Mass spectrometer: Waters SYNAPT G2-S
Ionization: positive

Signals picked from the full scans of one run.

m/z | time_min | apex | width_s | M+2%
247.890 | 0.29 | 4.4e2 | 16 | -
303.074 | 0.29 | 2.1e2 | 16 | -
142.949 | 0.62 | 2.6e3 | 17 | -
187.058 | 0.76 | 2.6e3 | 20 | -
118.062 | 0.76 | 1.6e3 | 12 | -
152.071 | 0.76 | 1.4e3 | 12 | -
127.050 | 0.76 | 1.4e3 | 12 | -
173.092 | 0.76 | 1.0e3 | 12 | -
186.113 | 0.76 | 8.8e2 | 20 | -
155.082 | 0.76 | 7.3e2 | 20 | -
142.939 | 0.84 | 2.8e3 | 13 | -
158.118 | 0.84 | 2.7e3 | 17 | -
251.102 | 0.84 | 1.9e3 | 20 | -
154.061 | 0.84 | 1.5e3 | 24 | -
204.086 | 0.84 | 1.4e3 | 24 | -
187.108 | 0.84 | 1.1e3 | 24 | -
154.086 | 0.84 | 7.4e2 | 25 | -
141.041 | 0.90 | 2.4e3 | 17 | -
124.076 | 0.90 | 2.2e3 | 15 | -
132.987 | 0.90 | 2.0e3 | 12 | -
341.048 | 0.90 | 1.8e3 | 17 | -
328.957 | 0.90 | 1.7e3 | 12 | -
346.124 | 0.90 | 1.5e3 | 15 | -
231.098 | 0.90 | 1.3e3 | 17 | -
185.103 | 0.90 | 1.3e3 | 28 | -
112.039 | 0.90 | 1.2e3 | 17 | -
126.055 | 0.90 | 1.2e3 | 28 | -
253.079 | 0.90 | 1.1e3 | 15 | -
405.105 | 0.90 | 1.0e3 | 15 | -
250.094 | 0.90 | 1.0e3 | 24 | -
124.039 | 0.90 | 5.8e2 | 23 | -
157.013 | 0.98 | 2.8e3 | 12 | -
180.052 | 0.98 | 2.2e3 | 20 | -
364.063 | 0.98 | 2.1e3 | 15 | -
183.077 | 0.98 | 1.8e3 | 20 | -
186.022 | 0.98 | 1.8e3 | 15 | -
250.037 | 0.98 | 1.7e3 | 15 | -
182.067 | 0.98 | 1.6e3 | 20 | -
227.103 | 0.98 | 1.0e3 | 32 | -
261.095 | 0.98 | 9.3e2 | 41 | -
